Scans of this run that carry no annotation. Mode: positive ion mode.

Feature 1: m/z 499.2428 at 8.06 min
TOP, 60-100% at m/z 431.220 / 481.258.
HIGH, 25-60% at m/z 482.220.
MID, 5-25% at m/z 191.101 / 209.085 / 291.189 / 385.072 / 413.224 / 439.280 / 443.338 / 453.261 / 455.290 / 457.867 / 464.169 / 469.411 / 471.310 / 480.467 / 490.300.

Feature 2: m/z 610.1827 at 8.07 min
TOP, 60-100% at m/z 355.069.
HIGH, 25-60% at m/z 221.084 / 285.009.
MID, 5-25% at m/z 149.044 / 239.095 / 281.050 / 299.061 / 344.976 / 400.983 / 415.036 / 418.995.
LOW, 0-5% at m/z 91.057 / 167.055 / 268.977 / 275.033 / 283.262.

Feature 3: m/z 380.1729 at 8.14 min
TOP, 60-100% at m/z 180.980 / 299.016 / 309.204.
HIGH, 25-60% at m/z 198.990 / 233.150 / 265.175.
MID, 5-25% at m/z 97.065 / 146.004 / 154.917 / 154.942 / 176.202 / 208.232 / 221.117 / 242.954 / 267.909 / 287.850 / 378.114.

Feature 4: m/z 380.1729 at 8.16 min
TOP, 60-100% at m/z 363.157.
MID, 5-25% at m/z 281.002.
LOW, 0-5% at m/z 298.119 / 361.371.

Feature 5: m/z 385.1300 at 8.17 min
TOP, 60-100% at m/z 165.088.
HIGH, 25-60% at m/z 166.093 / 269.172 / 270.175.
MID, 5-25% at m/z 166.080 / 209.114 / 210.118 / 248.170 / 263.045.
LOW, 0-5% at m/z 181.119 / 247.166 / 271.177 / 314.201 / 338.238.

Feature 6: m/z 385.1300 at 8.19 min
TOP, 60-100% at m/z 303.064.
MID, 5-25% at m/z 220.956 / 269.184 / 270.185 / 314.210 / 367.286.
LOW, 0-5% at m/z 165.078 / 209.074 / 210.085 / 313.207.

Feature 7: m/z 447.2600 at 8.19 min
TOP, 60-100% at m/z 119.085.
HIGH, 25-60% at m/z 151.075.
MID, 5-25% at m/z 106.078 / 133.064.
LOW, 0-5% at m/z 91.054 / 361.024.

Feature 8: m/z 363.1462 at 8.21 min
TOP, 60-100% at m/z 251.046 / 307.108 / 344.975.
MID, 5-25% at m/z 149.023 / 151.072 / 225.092 / 233.150 / 269.080 / 281.170 / 293.085 / 293.172 / 317.207 / 326.964 / 345.108 / 345.149.
LOW, 0-5% at m/z 121.028 / 139.072 / 269.128.

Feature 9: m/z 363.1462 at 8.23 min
TOP, 60-100% at m/z 307.061 / 345.081.
HIGH, 25-60% at m/z 247.065 / 327.114.
MID, 5-25% at m/z 148.953 / 195.128 / 265.131 / 293.158 / 303.165 / 317.140 / 319.053 / 328.824 / 333.267 / 335.178 / 346.065.
LOW, 0-5% at m/z 249.068 / 251.042 / 281.154.

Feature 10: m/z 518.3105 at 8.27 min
TOP, 60-100% at m/z 442.108 / 500.236 / 501.177.
HIGH, 25-60% at m/z 431.188 / 477.860 / 483.205 / 487.202 / 488.256 / 509.383.
MID, 5-25% at m/z 336.072 / 416.146 / 455.102 / 458.264 / 472.394 / 476.952 / 495.852 / 499.280 / 507.111.

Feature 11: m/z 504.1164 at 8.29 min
TOP, 60-100% at m/z 487.202.
MID, 5-25% at m/z 431.208 / 469.236 / 486.304.
LOW, 0-5% at m/z 385.102 / 411.158 / 422.007 / 462.948 / 485.264 / 495.082 / 495.913.

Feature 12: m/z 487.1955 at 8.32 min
TOP, 60-100% at m/z 119.027.
HIGH, 25-60% at m/z 469.207.
MID, 5-25% at m/z 351.124 / 441.311 / 443.143 / 470.155.
LOW, 0-5% at m/z 132.995 / 251.149 / 303.167 / 366.984 / 371.241 / 373.261 / 415.293 / 417.325 / 427.234 / 451.326 / 470.898 / 478.472.

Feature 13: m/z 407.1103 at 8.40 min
TOP, 60-100% at m/z 325.005 / 389.166.
MID, 5-25% at m/z 242.903 / 260.078 / 313.160 / 337.227 / 347.240 / 351.179 / 361.240 / 363.209 / 366.080 / 371.279 / 375.115 / 377.265 / 379.135 / 390.113 / 398.187 / 398.833.

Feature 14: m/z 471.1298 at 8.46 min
TOP, 60-100% at m/z 453.223.
HIGH, 25-60% at m/z 371.184 / 401.199 / 441.234.
MID, 5-25% at m/z 119.052 / 357.130 / 377.293 / 381.276 / 411.211 / 415.143 / 425.235 / 427.276 / 435.225 / 443.250 / 452.321 / 454.219 / 462.378.
LOW, 0-5% at m/z 221.073.

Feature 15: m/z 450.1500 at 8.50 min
TOP, 60-100% at m/z 394.068.
HIGH, 25-60% at m/z 393.074.
MID, 5-25% at m/z 433.189.
LOW, 0-5% at m/z 432.274.

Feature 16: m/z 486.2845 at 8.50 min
TOP, 60-100% at m/z 119.085 / 263.045 / 372.233 / 390.240.
HIGH, 25-60% at m/z 133.064.
MID, 5-25% at m/z 162.097 / 224.178 / 294.134 / 356.973 / 376.897 / 392.871 / 443.313 / 462.921 / 468.234 / 469.181 / 483.317.

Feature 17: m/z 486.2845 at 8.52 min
TOP, 60-100% at m/z 468.338 / 469.252.
HIGH, 25-60% at m/z 399.196.
MID, 5-25% at m/z 372.267 / 392.319 / 404.143 / 413.248 / 415.452 / 430.238 / 440.106 / 445.129 / 451.236 / 457.238 / 470.046 / 471.004 / 472.372 / 477.050 / 477.874.

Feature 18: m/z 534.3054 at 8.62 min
TOP, 60-100% at m/z 517.223.
HIGH, 25-60% at m/z 516.284.
MID, 5-25% at m/z 447.271 / 489.356 / 492.970 / 499.319 / 510.879 / 515.482 / 517.974 / 525.227 / 525.977.
LOW, 0-5% at m/z 429.052 / 473.380 / 475.138 / 488.391 / 490.360 / 512.211 / 528.012.

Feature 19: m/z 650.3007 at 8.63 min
TOP, 60-100% at m/z 155.070.
HIGH, 25-60% at m/z 173.080 / 184.074 / 411.059.
MID, 5-25% at m/z 120.044 / 138.023 / 145.142 / 156.073 / 164.152 / 199.096 / 217.106 / 265.265 / 278.012 / 341.358 / 376.438 / 412.068 / 546.075.

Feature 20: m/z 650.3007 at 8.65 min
TOP, 60-100% at m/z 615.302 / 632.464 / 633.426.
HIGH, 25-60% at m/z 439.271 / 569.303 / 587.399 / 605.308 / 606.308.
MID, 5-25% at m/z 339.158 / 411.145 / 412.189 / 465.496 / 536.265 / 622.677 / 623.376 / 628.016 / 631.562 / 634.189.

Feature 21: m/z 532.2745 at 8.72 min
TOP, 60-100% at m/z 497.214 / 515.260.
MID, 5-25% at m/z 413.149 / 441.165 / 453.280 / 459.137 / 471.230 / 504.198 / 514.332.
LOW, 0-5% at m/z 303.216 / 397.287 / 411.101 / 415.233 / 486.326 / 501.372 / 502.342 / 513.475 / 523.470.

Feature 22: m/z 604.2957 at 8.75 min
TOP, 60-100% at m/z 569.246.
HIGH, 25-60% at m/z 513.202 / 587.272.
MID, 5-25% at m/z 469.244 / 485.184 / 487.273 / 525.301 / 531.155 / 543.287 / 586.326.
LOW, 0-5% at m/z 375.201 / 467.173 / 497.227.

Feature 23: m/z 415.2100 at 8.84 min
TOP, 60-100% at m/z 119.036.
HIGH, 25-60% at m/z 295.084.
MID, 5-25% at m/z 126.987 / 133.010 / 277.057 / 397.236 / 398.159.
LOW, 0-5% at m/z 91.050 / 229.100 / 247.049 / 279.101.

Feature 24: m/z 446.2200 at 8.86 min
TOP, 60-100% at m/z 429.159.
HIGH, 25-60% at m/z 430.071.
MID, 5-25% at m/z 335.079 / 411.170 / 428.208.
LOW, 0-5% at m/z 119.098 / 279.104 / 280.040 / 295.065 / 297.162 / 298.200 / 342.004 / 400.162 / 415.262 / 427.339 / 437.238.

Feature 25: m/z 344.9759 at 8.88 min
TOP, 60-100% at m/z 327.179.
MID, 5-25% at m/z 283.120 / 289.117 / 299.136 / 309.229 / 313.224 / 315.022 / 317.147 / 326.194 / 328.141 / 328.967.
LOW, 0-5% at m/z 241.136 / 271.189 / 285.077 / 288.183 / 298.261 / 301.163 / 307.187.

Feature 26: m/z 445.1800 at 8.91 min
TOP, 60-100% at m/z 429.103.
HIGH, 25-60% at m/z 427.211.
MID, 5-25% at m/z 119.032 / 279.077 / 297.088 / 341.000 / 428.249.
LOW, 0-5% at m/z 133.076 / 149.075 / 281.066 / 295.163 / 311.179 / 331.149 / 389.168 / 399.226 / 409.259 / 426.243 / 436.897.

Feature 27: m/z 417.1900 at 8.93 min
TOP, 60-100% at m/z 119.031 / 399.177 / 400.172.
HIGH, 25-60% at m/z 121.011 / 297.091 / 381.153 / 400.959.
MID, 5-25% at m/z 120.052 / 127.043 / 132.996 / 277.144 / 279.098 / 295.157 / 347.139 / 361.151 / 371.221 / 373.264 / 374.135.

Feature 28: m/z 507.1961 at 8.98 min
TOP, 60-100% at m/z 490.187.
HIGH, 25-60% at m/z 427.168.
MID, 5-25% at m/z 472.185 / 489.328.
LOW, 0-5% at m/z 445.232 / 447.254 / 451.164 / 461.213 / 477.270 / 488.354.

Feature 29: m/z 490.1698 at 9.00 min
TOP, 60-100% at m/z 119.030 / 472.217.
HIGH, 25-60% at m/z 396.188 / 427.199 / 431.208 / 444.189 / 473.203.
MID, 5-25% at m/z 132.995 / 149.001 / 265.141 / 279.114 / 340.030 / 413.202 / 416.288 / 455.222 / 460.393 / 471.412 / 481.054.

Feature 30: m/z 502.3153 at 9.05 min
TOP, 60-100% at m/z 429.182 / 484.258 / 485.271.
MID, 5-25% at m/z 292.115 / 361.266 / 409.194 / 415.179 / 417.160 / 426.164 / 446.274 / 456.214 / 460.919 / 466.328 / 467.245 / 472.299 / 483.589 / 493.440 / 494.235.

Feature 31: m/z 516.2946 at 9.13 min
TOP, 60-100% at m/z 498.336 / 499.276.
HIGH, 25-60% at m/z 429.233 / 460.339 / 481.177.
MID, 5-25% at m/z 355.389 / 409.275 / 456.199 / 459.230 / 463.084 / 470.370 / 473.236 / 474.817 / 480.064 / 486.394 / 504.518 / 507.197 / 507.979.

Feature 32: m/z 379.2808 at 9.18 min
TOP, 60-100% at m/z 265.143.
HIGH, 25-60% at m/z 309.154.
MID, 5-25% at m/z 233.173 / 303.180 / 333.164 / 349.190 / 361.144 / 362.088.
LOW, 0-5% at m/z 343.113.

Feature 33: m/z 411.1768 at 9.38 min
TOP, 60-100% at m/z 133.019 / 317.099 / 393.221.
HIGH, 25-60% at m/z 210.152 / 237.092 / 243.069 / 265.071 / 293.160 / 355.153.
MID, 5-25% at m/z 196.144 / 211.044 / 215.063 / 261.070 / 267.092 / 277.150 / 305.088 / 365.307 / 394.239.

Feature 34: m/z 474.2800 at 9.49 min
TOP, 60-100% at m/z 456.217 / 457.191.
HIGH, 25-60% at m/z 415.203 / 428.182 / 439.319.
MID, 5-25% at m/z 119.021 / 133.020 / 237.138 / 252.128 / 265.151 / 279.140 / 354.180 / 363.117 / 397.225 / 411.186 / 414.190 / 418.306 / 429.163.

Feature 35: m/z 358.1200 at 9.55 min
TOP, 60-100% at m/z 120.057 / 148.052.
MID, 5-25% at m/z 129.055 / 149.059 / 194.044 / 269.128 / 288.007.
LOW, 0-5% at m/z 107.049 / 111.044 / 119.049 / 152.047 / 166.062 / 167.071 / 233.151 / 247.052 / 287.006 / 294.108 / 358.119.

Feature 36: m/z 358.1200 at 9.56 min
TOP, 60-100% at m/z 340.114.
HIGH, 25-60% at m/z 295.103 / 312.098.
MID, 5-25% at m/z 149.004 / 247.027 / 277.083 / 294.080 / 341.127.
LOW, 0-5% at m/z 111.046 / 128.988 / 133.013 / 146.999 / 193.986 / 213.053 / 269.029 / 313.097 / 322.105 / 339.120.

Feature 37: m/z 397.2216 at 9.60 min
TOP, 60-100% at m/z 379.172.
HIGH, 25-60% at m/z 132.984 / 173.017 / 185.050 / 195.051 / 265.102 / 369.189.
MID, 5-25% at m/z 119.043 / 201.025 / 247.136 / 269.135 / 279.081 / 295.075 / 327.134 / 341.146 / 351.175 / 361.284 / 380.157.

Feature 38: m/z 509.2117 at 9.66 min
TOP, 60-100% at m/z 424.169 / 509.214.
HIGH, 25-60% at m/z 453.172.
MID, 5-25% at m/z 119.085 / 133.065 / 184.073 / 409.143 / 431.190 / 465.188 / 481.202.
LOW, 0-5% at m/z 107.049 / 109.101 / 113.059 / 179.106 / 219.101 / 226.179 / 283.145 / 491.221.

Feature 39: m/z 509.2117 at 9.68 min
TOP, 60-100% at m/z 491.243 / 492.174.
HIGH, 25-60% at m/z 453.168.
MID, 5-25% at m/z 381.144 / 424.150 / 449.189 / 463.210 / 465.267 / 473.278 / 474.204 / 481.289 / 490.366 / 492.827.
LOW, 0-5% at m/z 415.092 / 422.320 / 429.264 / 479.245 / 500.973.

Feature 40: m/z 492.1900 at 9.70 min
TOP, 60-100% at m/z 475.247 / 483.382.
HIGH, 25-60% at m/z 474.254.
MID, 5-25% at m/z 119.017 / 135.039 / 150.983 / 279.068 / 297.028 / 358.159 / 398.152 / 415.267 / 429.140 / 431.396 / 436.284 / 446.163 / 457.226 / 473.312 / 476.067.

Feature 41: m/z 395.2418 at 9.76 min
TOP, 60-100% at m/z 377.209.
HIGH, 25-60% at m/z 221.106.
MID, 5-25% at m/z 211.142 / 233.137 / 235.220 / 245.136 / 277.245 / 281.154 / 289.226 / 321.236 / 325.294 / 335.193 / 339.198 / 349.210 / 359.294 / 363.218 / 367.178 / 378.273.

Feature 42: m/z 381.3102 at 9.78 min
TOP, 60-100% at m/z 363.191 / 364.231.
HIGH, 25-60% at m/z 346.252.
MID, 5-25% at m/z 311.191 / 325.094 / 328.251 / 329.250 / 335.171 / 345.180 / 347.252 / 353.125.
LOW, 0-5% at m/z 245.083 / 263.075 / 267.141 / 293.157 / 307.166 / 321.200 / 349.180.

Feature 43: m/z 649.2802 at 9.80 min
TOP, 60-100% at m/z 412.172.
HIGH, 25-60% at m/z 195.101 / 260.089 / 302.099 / 315.107 / 340.151 / 358.160 / 440.167 / 482.178 / 512.188.
MID, 5-25% at m/z 194.093 / 202.083 / 215.091 / 299.148 / 354.167 / 382.160 / 438.224 / 454.181.

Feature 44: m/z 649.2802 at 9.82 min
TOP, 60-100% at m/z 558.181 / 576.198.
HIGH, 25-60% at m/z 512.180 / 514.211 / 530.199 / 614.276 / 632.315.
MID, 5-25% at m/z 420.115 / 532.170 / 588.286 / 631.337.
LOW, 0-5% at m/z 336.177 / 476.161 / 570.257 / 575.439 / 589.402 / 613.397 / 619.362.

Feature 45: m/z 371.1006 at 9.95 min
TOP, 60-100% at m/z 355.031.
HIGH, 25-60% at m/z 353.192.
MID, 5-25% at m/z 259.135 / 301.074 / 315.131 / 325.173 / 335.174.
LOW, 0-5% at m/z 241.097 / 265.093 / 277.016 / 311.116 / 327.174 / 336.170 / 343.043 / 352.223 / 354.172.

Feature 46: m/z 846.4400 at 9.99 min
TOP, 60-100% at m/z 415.232 / 432.289.
HIGH, 25-60% at m/z 661.803.
MID, 5-25% at m/z 311.327 / 433.450 / 508.372 / 541.360 / 734.517 / 810.563 / 811.766 / 827.707 / 828.711.
LOW, 0-5% at m/z 506.444 / 521.209 / 717.347 / 723.530 / 741.641 / 803.506.

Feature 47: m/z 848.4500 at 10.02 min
TOP, 60-100% at m/z 830.266 / 831.326.
HIGH, 25-60% at m/z 416.337 / 433.308 / 649.553 / 663.809 / 715.340 / 747.686 / 767.286 / 777.608 / 785.481 / 792.487 / 813.395.
MID, 5-25% at m/z 415.227 / 432.353 / 588.532 / 789.441 / 833.212.

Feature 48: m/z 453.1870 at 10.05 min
TOP, 60-100% at m/z 435.368 / 453.186.
HIGH, 25-60% at m/z 210.139 / 227.183 / 436.349.
MID, 5-25% at m/z 226.142 / 244.152 / 417.363.
LOW, 0-5% at m/z 208.261 / 209.137 / 319.066 / 418.367.

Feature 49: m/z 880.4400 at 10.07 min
TOP, 60-100% at m/z 665.329.
MID, 5-25% at m/z 383.237 / 450.179 / 845.565 / 862.715.
LOW, 0-5% at m/z 643.400 / 711.331 / 772.621 / 827.582 / 844.523 / 863.611.

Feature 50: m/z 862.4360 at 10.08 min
TOP, 60-100% at m/z 677.555 / 827.516 / 844.437 / 862.442.
HIGH, 25-60% at m/z 695.397 / 845.427.
MID, 5-25% at m/z 651.608 / 659.586 / 728.364 / 742.296 / 775.467 / 802.544 / 817.836 / 818.570 / 826.571 / 828.444 / 834.614 / 850.995.

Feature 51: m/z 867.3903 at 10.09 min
TOP, 60-100% at m/z 437.181.
HIGH, 25-60% at m/z 453.150.
MID, 5-25% at m/z 849.507 / 850.482.
LOW, 0-5% at m/z 438.044 / 453.789 / 607.561 / 682.669 / 687.948 / 745.508 / 789.534 / 807.693 / 831.459 / 832.458.

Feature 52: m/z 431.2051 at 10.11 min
TOP, 60-100% at m/z 135.011 / 297.105.
HIGH, 25-60% at m/z 119.064.
MID, 5-25% at m/z 279.171 / 281.132 / 320.962 / 413.198.
LOW, 0-5% at m/z 267.114 / 280.133 / 295.169 / 318.985.

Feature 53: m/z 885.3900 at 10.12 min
TOP, 60-100% at m/z 453.192 / 454.178 / 455.194.
MID, 5-25% at m/z 625.654 / 867.651.
LOW, 0-5% at m/z 283.037 / 438.294 / 603.618 / 734.229 / 825.583 / 868.641.

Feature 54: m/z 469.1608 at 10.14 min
TOP, 60-100% at m/z 319.084.
MID, 5-25% at m/z 321.113 / 451.182.
LOW, 0-5% at m/z 132.981 / 274.987 / 305.132 / 335.156 / 409.274 / 423.135 / 452.272 / 460.828.

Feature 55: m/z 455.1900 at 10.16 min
TOP, 60-100% at m/z 436.365 / 437.299.
HIGH, 25-60% at m/z 211.121.
MID, 5-25% at m/z 210.104 / 212.153 / 226.152 / 227.127 / 228.154 / 244.161 / 245.137 / 320.120 / 361.069 / 385.192 / 395.229 / 409.150 / 419.317 / 425.230 / 438.258.

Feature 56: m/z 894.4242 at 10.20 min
TOP, 60-100% at m/z 859.407 / 876.456 / 877.525.
MID, 5-25% at m/z 387.283 / 612.477 / 634.534 / 671.515 / 685.334 / 709.818 / 800.983 / 809.473 / 810.378 / 833.481 / 834.565 / 858.536 / 864.753 / 873.104 / 875.501.

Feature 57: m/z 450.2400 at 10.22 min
TOP, 60-100% at m/z 433.209.
MID, 5-25% at m/z 383.284 / 432.262.
LOW, 0-5% at m/z 298.165 / 299.098 / 316.108 / 361.285 / 394.137 / 404.222 / 415.187 / 431.043 / 441.257.

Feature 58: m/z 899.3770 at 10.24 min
TOP, 60-100% at m/z 881.393.
HIGH, 25-60% at m/z 453.309 / 619.271 / 639.585 / 749.540 / 788.451 / 864.512 / 882.538.
MID, 5-25% at m/z 290.073 / 487.159 / 583.268 / 601.142 / 645.300 / 720.353 / 735.628 / 765.232 / 769.457 / 863.803.

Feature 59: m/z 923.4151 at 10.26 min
TOP, 60-100% at m/z 905.532.
HIGH, 25-60% at m/z 493.177 / 906.543.
MID, 5-25% at m/z 299.055 / 520.231 / 625.363 / 649.756 / 663.656 / 681.381 / 779.468 / 787.567 / 789.382 / 803.385 / 809.662 / 811.434 / 824.878 / 880.212 / 888.569.

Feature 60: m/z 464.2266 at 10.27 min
TOP, 60-100% at m/z 353.088 / 429.208 / 447.185.
HIGH, 25-60% at m/z 446.157.
MID, 5-25% at m/z 213.002 / 237.110 / 247.050 / 251.158 / 297.143 / 314.064 / 387.155 / 394.342 / 403.828 / 408.146 / 418.221 / 420.383 / 428.322.
LOW, 0-5% at m/z 279.179.

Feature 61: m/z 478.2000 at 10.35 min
TOP, 60-100% at m/z 119.030 / 432.214.
HIGH, 25-60% at m/z 120.036 / 415.200 / 460.211 / 461.221.
MID, 5-25% at m/z 121.101 / 251.094 / 252.111 / 253.135 / 267.097 / 280.095 / 281.083 / 357.117 / 358.092 / 430.179 / 459.528 / 469.733.

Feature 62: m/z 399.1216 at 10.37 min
TOP, 60-100% at m/z 381.194.
HIGH, 25-60% at m/z 119.035 / 249.087 / 285.100 / 297.145 / 299.132 / 329.138 / 399.125.
MID, 5-25% at m/z 133.004 / 187.099 / 213.023 / 283.168 / 284.092 / 343.142 / 353.198 / 363.185 / 371.140 / 380.256.

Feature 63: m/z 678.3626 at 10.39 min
TOP, 60-100% at m/z 661.474.
HIGH, 25-60% at m/z 493.344.
MID, 5-25% at m/z 184.011 / 643.382 / 660.381.
LOW, 0-5% at m/z 291.219 / 617.473 / 622.380 / 642.448.

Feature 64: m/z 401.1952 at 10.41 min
TOP, 60-100% at m/z 119.035.
HIGH, 25-60% at m/z 383.227.
MID, 5-25% at m/z 133.027 / 151.031 / 215.062 / 233.079 / 235.044 / 265.056 / 331.213 / 347.171 / 365.204.
LOW, 0-5% at m/z 157.033 / 173.045 / 295.148 / 301.103 / 327.022 / 355.183 / 384.185.

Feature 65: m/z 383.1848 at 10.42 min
TOP, 60-100% at m/z 119.065 / 365.236.
MID, 5-25% at m/z 133.049 / 157.078 / 173.087 / 187.082 / 203.086 / 215.097 / 233.112 / 247.144 / 313.146 / 327.164 / 337.215 / 347.205 / 364.287 / 366.271.
LOW, 0-5% at m/z 307.192 / 355.225.

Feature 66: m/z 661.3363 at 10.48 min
TOP, 60-100% at m/z 643.392 / 644.356.
HIGH, 25-60% at m/z 626.322.
MID, 5-25% at m/z 353.109 / 493.337 / 495.253 / 555.369 / 569.477 / 598.365 / 599.163 / 600.518 / 601.432 / 608.420 / 615.458 / 617.443 / 625.444 / 631.194 / 642.469.

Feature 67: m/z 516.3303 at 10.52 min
TOP, 60-100% at m/z 499.284.
HIGH, 25-60% at m/z 481.300 / 498.414.
MID, 5-25% at m/z 138.076 / 375.213 / 415.277 / 460.184 / 470.213 / 486.316 / 516.336.
LOW, 0-5% at m/z 290.153 / 293.196 / 382.253 / 416.203 / 453.021 / 456.287 / 480.388 / 497.286.

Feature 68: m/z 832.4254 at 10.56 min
TOP, 60-100% at m/z 797.313 / 815.565.
HIGH, 25-60% at m/z 437.264 / 438.251 / 519.273 / 814.492.
MID, 5-25% at m/z 295.141 / 355.120 / 418.284 / 427.223 / 489.242 / 503.157 / 647.695 / 696.678 / 745.672 / 751.451 / 769.378 / 779.365.

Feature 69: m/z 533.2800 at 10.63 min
TOP, 60-100% at m/z 236.102 / 412.177.
HIGH, 25-60% at m/z 119.028 / 132.990 / 235.104 / 243.031 / 244.052 / 307.075 / 308.077 / 398.175 / 411.160 / 413.184.
MID, 5-25% at m/z 120.025 / 237.101 / 309.080 / 397.175 / 399.177 / 515.288.

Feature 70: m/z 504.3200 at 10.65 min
TOP, 60-100% at m/z 487.281.
MID, 5-25% at m/z 415.162 / 419.235 / 430.168 / 459.287 / 469.240 / 486.291.
LOW, 0-5% at m/z 363.317 / 385.104 / 413.377 / 416.131 / 417.232 / 448.248 / 458.374.

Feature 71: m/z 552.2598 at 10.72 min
TOP, 60-100% at m/z 534.263.
HIGH, 25-60% at m/z 137.983.
MID, 5-25% at m/z 120.019 / 415.172 / 516.263 / 535.277 / 543.487.
LOW, 0-5% at m/z 411.287 / 418.103 / 423.185 / 441.259 / 479.217 / 517.279.

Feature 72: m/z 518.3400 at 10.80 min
TOP, 60-100% at m/z 501.257.
HIGH, 25-60% at m/z 483.301 / 500.318.
MID, 5-25% at m/z 377.390 / 415.236 / 462.283 / 472.242 / 475.305 / 482.470.
LOW, 0-5% at m/z 333.090 / 371.186 / 412.267 / 431.324 / 442.343 / 455.369 / 474.378 / 481.330 / 488.505.

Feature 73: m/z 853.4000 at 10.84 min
TOP, 60-100% at m/z 437.177 / 438.169 / 439.171.
MID, 5-25% at m/z 423.230 / 835.268 / 836.426.
LOW, 0-5% at m/z 654.604 / 793.557 / 818.487.

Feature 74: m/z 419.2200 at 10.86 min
TOP, 60-100% at m/z 119.049 / 120.040 / 401.201.
HIGH, 25-60% at m/z 121.042 / 299.102 / 363.174 / 383.192.
MID, 5-25% at m/z 121.996 / 126.984 / 134.011 / 135.034 / 275.064 / 280.154 / 283.111 / 297.189 / 298.104 / 373.229 / 402.223.

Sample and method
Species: Homo sapiens
Mass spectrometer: LTQ Orbitrap Velos
Preparation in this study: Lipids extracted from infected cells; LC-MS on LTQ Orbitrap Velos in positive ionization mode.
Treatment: mock infection
Material: cells
Strain: 2B4
Method: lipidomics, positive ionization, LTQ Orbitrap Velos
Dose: MOI 5
Time: 60 h post-infection
Data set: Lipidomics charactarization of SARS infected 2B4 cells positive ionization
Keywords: proteomics
